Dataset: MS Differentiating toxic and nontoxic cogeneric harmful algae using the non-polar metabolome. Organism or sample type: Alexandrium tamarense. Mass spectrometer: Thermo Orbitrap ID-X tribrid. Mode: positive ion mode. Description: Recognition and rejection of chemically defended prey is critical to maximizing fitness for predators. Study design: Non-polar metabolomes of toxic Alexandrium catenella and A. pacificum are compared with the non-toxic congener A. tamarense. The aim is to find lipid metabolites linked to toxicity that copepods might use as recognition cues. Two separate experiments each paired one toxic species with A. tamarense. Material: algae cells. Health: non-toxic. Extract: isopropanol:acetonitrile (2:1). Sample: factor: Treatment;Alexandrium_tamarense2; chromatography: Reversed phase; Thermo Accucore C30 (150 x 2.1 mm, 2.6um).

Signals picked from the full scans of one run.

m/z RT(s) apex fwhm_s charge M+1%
954.849 555 2.8e6 4 1 65
906.840 556 3.4e6 4 1 21
1617.450 556 2.6e6 3 1 117
1125.982 557 1.5e6 2 - -
1405.251 557 8.2e5 4 1 84
1765.616 557 8.1e5 6 1 116
906.849 557 2.1e6 3 1 71
934.880 557 1.8e6 4 1 55
1744.557 557 1.7e6 3 1 119
910.822 557 1.5e6 4 1 58
808.776 557 1.3e6 4 1 62
920.864 557 1.1e6 4 1 46
1198.995 557 9.3e5 9 1 99
1080.896 558 3.4e6 4 1 92
1713.586 558 2.4e6 3 1 117
1269.094 558 7.5e5 4 1 96
922.880 558 5.1e6 4 1 67
1032.911 558 4.3e6 4 1 67
936.896 558 2.6e6 4 1 83
857.757 558 1.9e6 4 1 44
1159.000 558 1.6e6 6 1 74
832.812 558 9.2e5 7 1 59
862.823 558 7.3e5 4 1 58
1125.982 559 1.2e6 3 - -
1177.002 559 7.4e5 7 - -
1567.434 560 7.3e5 2 1 90
1148.979 560 5.9e6 10 1 88
1048.948 560 4.9e6 4 1 64
1076.973 560 3.6e6 3 1 67
806.796 560 3.4e6 4 1 70
1074.963 560 2.5e6 6 1 67
962.854 560 2.0e6 4 1 54
938.854 560 1.9e6 3 1 59
1090.989 560 1.6e6 3 1 80
876.875 560 1.6e6 4 1 73
890.890 560 1.1e6 3 1 66
1020.917 560 9.2e5 4 1 61
794.681 561 5.0e6 4 1 60
974.911 561 3.2e6 4 1 67
1395.266 561 2.6e6 3 1 101
988.927 561 2.1e6 4 1 75
706.650 561 1.7e6 4 1 47
909.788 561 1.5e6 4 1 63
1252.030 561 1.2e6 5 - -
1053.903 561 7.4e5 5 1 93
1016.901 561 1.1e6 3 1 79
1046.932 562 7.3e5 4 1 73
1184.958 562 5.1e6 3 1 80
1127.919 562 2.0e6 14 - -
1193.042 562 1.6e6 13 1 82
1251.026 562 1.2e6 6 - -
1185.016 563 1.7e6 5 1 83
1207.057 563 1.2e6 13 1 90
1105.935 563 8.1e5 5 1 74
1100.979 563 4.8e6 5 1 84
1127.989 563 1.1e6 2 - -
1171.057 563 8.2e5 4 1 82
1174.995 564 2.2e6 12 1 84
1209.073 564 1.7e6 5 - -
1024.963 564 8.2e5 3 1 81
1010.948 565 1.1e6 3 1 63
892.833 565 9.3e5 4 1 66
985.820 565 9.3e5 4 1 68
1072.948 565 3.5e6 4 1 75
1195.057 565 2.5e6 5 1 84
1129.935 565 2.4e6 6 1 81
935.804 565 1.0e6 4 1 61
954.849 566 5.7e6 4 1 70
1098.964 566 4.0e6 7 1 85
960.932 566 3.1e6 4 1 65
1000.927 566 2.8e6 4 1 70
1203.026 566 1.9e6 4 1 92
1050.943 566 1.9e6 3 1 72
1014.943 566 1.7e6 4 1 85
920.901 566 1.7e6 4 1 58
1210.076 566 1.6e6 6 1 35
1064.958 566 1.5e6 4 1 79
841.762 566 1.1e6 4 1 59
1247.089 566 8.6e5 9 1 86
1180.021 566 8.4e5 4 - -
895.809 566 7.8e5 4 1 66
1181.966 566 7.7e5 8 1 84
906.885 566 2.3e6 4 1 59
974.948 566 1.9e6 4 1 77
948.932 566 1.4e6 3 1 71
815.747 566 1.1e6 3 1 48
537.524 566 9.6e5 4 1 46
313.274 566 9.0e5 4 1 14
1253.042 566 7.5e5 5 - -
880.870 567 2.6e6 3 1 57
934.917 567 2.1e6 3 1 67
894.885 567 1.8e6 4 1 56
1303.058 567 1.1e6 5 1 104
1155.950 568 2.2e6 4 1 82
1235.089 568 1.8e6 4 1 87
1127.998 568 3.7e6 7 1 40
1221.073 568 2.1e6 4 1 94
1201.011 568 1.1e6 7 1 98
1050.963 569 1.1e6 3 1 93
1040.958 569 1.0e6 4 1 73
911.804 570 4.1e6 4 1 63
1795.664 570 2.8e6 3 1 116
1048.948 570 1.9e6 4 1 86
1034.927 570 1.5e6 3 1 73
1026.943 570 1.4e6 4 1 69
938.854 570 1.2e6 3 1 45
1147.058 570 1.1e6 4 1 87
1173.073 570 9.9e5 4 1 89
962.911 570 9.6e5 4 1 70
1081.935 570 8.9e5 3 1 62
934.880 570 7.8e5 2 1 95
1107.950 570 7.7e5 4 1 71
806.796 571 3.8e6 3 1 54
1022.932 571 1.3e6 3 1 77
1187.089 571 8.2e5 3 1 79
1161.073 571 7.7e5 4 1 78
950.911 571 3.8e6 3 1 67
964.927 571 2.2e6 3 1 85
1074.964 571 1.5e6 4 1 78
982.880 572 5.9e6 6 1 75
1359.266 572 2.2e6 3 1 96
371.316 572 2.1e6 35 - -
1016.958 572 8.8e5 4 1 78
1319.234 572 5.5e6 3 1 105
279.159 572 1.7e6 131 1 17
1307.234 572 1.3e6 3 1 111
1421.282 572 1.2e6 3 1 96
1002.943 572 1.1e6 4 1 80
668.634 572 1.1e6 4 1 47
1205.041 572 1.1e6 4 1 87
1129.010 573 5.1e6 4 1 69
1179.022 573 4.0e6 6 1 77
770.681 573 3.5e6 3 1 60
369.352 573 1.9e6 4 1 31
1333.250 573 1.2e6 3 1 100
836.728 573 5.8e6 3 1 60
1100.979 573 5.6e6 4 1 78
1293.219 573 3.8e6 3 1 101
338.342 573 9.3e5 98 1 28
1171.057 573 8.2e5 4 1 82
1267.203 574 1.9e6 3 1 99
984.896 574 3.1e6 4 1 71
1104.989 574 1.2e6 3 1 81
1028.958 575 5.9e6 3 1 70
1078.974 575 5.0e6 3 1 87
1042.974 575 4.0e6 4 1 73
1092.989 575 3.8e6 3 1 79
1013.851 575 2.3e6 4 1 69
968.901 575 1.1e6 3 1 63
1119.005 575 1.0e6 3 1 100
1039.866 575 7.3e5 4 1 63
963.835 576 2.0e6 4 1 74
892.869 576 3.1e6 3 1 59
908.901 576 1.3e6 3 1 70
1060.927 576 1.0e6 3 1 70
922.916 577 1.2e6 3 1 53
1175.089 577 1.1e6 4 1 86
1105.010 577 6.0e6 4 1 77
1109.966 577 9.0e5 4 1 69
1189.104 577 8.0e5 4 1 73
1076.979 578 3.4e6 3 1 83
1084.984 578 1.1e6 3 1 91
1201.104 578 1.0e6 4 1 87
1135.981 578 9.3e5 4 1 78
886.838 578 3.8e6 3 1 68
1050.964 578 1.3e6 4 1 66
1102.995 579 1.5e6 6 - -
1257.073 579 7.9e5 6 1 93
1018.974 579 4.2e6 4 1 71
939.835 579 3.1e6 3 1 52
1004.958 580 6.4e6 3 1 66
992.958 580 1.4e6 4 1 69
1241.021 581 2.6e6 3 1 97
978.942 581 1.9e6 4 1 68
994.916 581 1.1e6 3 1 71
1111.000 581 9.3e5 4 1 77
1030.974 581 1.5e6 4 1 75
1044.989 581 1.3e6 4 1 56
965.851 581 8.1e5 4 1 63
1403.328 583 5.7e6 3 1 111
996.932 583 5.0e6 4 1 69
1036.927 583 1.5e6 3 1 85
986.911 583 1.5e6 6 1 67
1067.010 583 8.3e5 3 1 78
1377.313 584 3.3e6 3 1 101
1133.042 584 3.0e6 4 1 82
1088.958 584 2.2e6 4 1 82
1360.286 584 9.4e5 3 1 90
1334.271 585 2.2e6 3 1 86
1351.297 585 1.5e6 3 1 101
920.901 585 1.4e6 4 1 60
866.854 585 3.6e6 4 1 71
1105.011 585 2.7e6 4 1 79
1261.120 587 1.3e6 4 1 92
1090.989 587 1.2e6 3 1 89
1047.005 588 5.1e6 4 1 73
967.866 588 3.8e6 4 1 75
479.392 588 3.0e6 145 - -
988.927 588 2.2e6 4 1 61
936.896 589 6.1e6 4 1 67
